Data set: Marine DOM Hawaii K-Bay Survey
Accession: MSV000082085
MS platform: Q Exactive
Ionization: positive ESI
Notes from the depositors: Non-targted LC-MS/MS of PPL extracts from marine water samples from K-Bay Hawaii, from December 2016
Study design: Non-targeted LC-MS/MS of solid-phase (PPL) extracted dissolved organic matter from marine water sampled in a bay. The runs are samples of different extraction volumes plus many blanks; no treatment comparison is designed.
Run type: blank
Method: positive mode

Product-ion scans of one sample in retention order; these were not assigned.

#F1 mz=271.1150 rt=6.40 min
mz = 271.1156,230.1404,207.9726,152.9125,135.0028,117.9294,116.1132
I = 100,21,5,5,5,5,4

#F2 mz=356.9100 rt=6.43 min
mz = 288.9216,221.9387,220.9348,90.9767
I = 29,3,67,100

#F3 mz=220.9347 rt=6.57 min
mz = 178.1227,174.9848,163.0754,163.0390,135.0440,119.0491,91.0543,90.9767
I = 44,18,9,23,14,39,12,100

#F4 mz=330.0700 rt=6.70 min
mz = 330.0677,319.2867,298.3595,265.9044,250.1417,237.9075,228.1598,220.9352,207.1236,170.1176,166.0977,165.1141,124.0869,90.9766
I = 18,11,12,17,23,13,48,27,80,18,13,77,68,100

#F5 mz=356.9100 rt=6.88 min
mz = 288.9216,220.9347,90.9766
I = 29,79,100

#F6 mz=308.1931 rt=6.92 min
mz = 308.1938,266.1922,265.1886,248.1621
I = 100,11,70,8

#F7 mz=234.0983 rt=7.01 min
mz = 234.0975,210.9499,193.1316,179.1064,175.0754,170.9577,152.9468,144.9797,117.0561,116.0528,105.0335,91.9273,88.0218,84.9598
I = 48,7,4,18,8,35,20,4,6,100,5,4,33,6

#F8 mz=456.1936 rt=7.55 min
mz = 456.1936,436.9907,420.2162,381.0811,362.3585,285.2901,237.0879,228.0869,227.0838,136.1198,136.0756,135.0803,107.0492,107.0079,93.0574,80.0497
I = 100,1,2,1,1,2,2,1,12,1,8,22,2,1,12,21

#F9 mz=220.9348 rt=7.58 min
mz = 198.0005,178.1227,174.9852,163.0755,163.0393,135.0437,119.0491,91.0542,90.9767
I = 5,35,13,6,22,10,33,10,100

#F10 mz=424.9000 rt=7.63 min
mz = 409.7968,288.9216,253.7451,220.9350,140.0683,90.9768
I = 4,50,4,85,6,100

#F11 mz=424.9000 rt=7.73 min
mz = 288.9221,221.9383,220.9345,140.9612,109.9427,90.9766
I = 41,4,78,3,3,100

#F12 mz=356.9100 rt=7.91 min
mz = 339.2295,330.9899,288.9217,221.9377,220.9350,140.0685,90.9767
I = 4,3,29,6,82,4,100
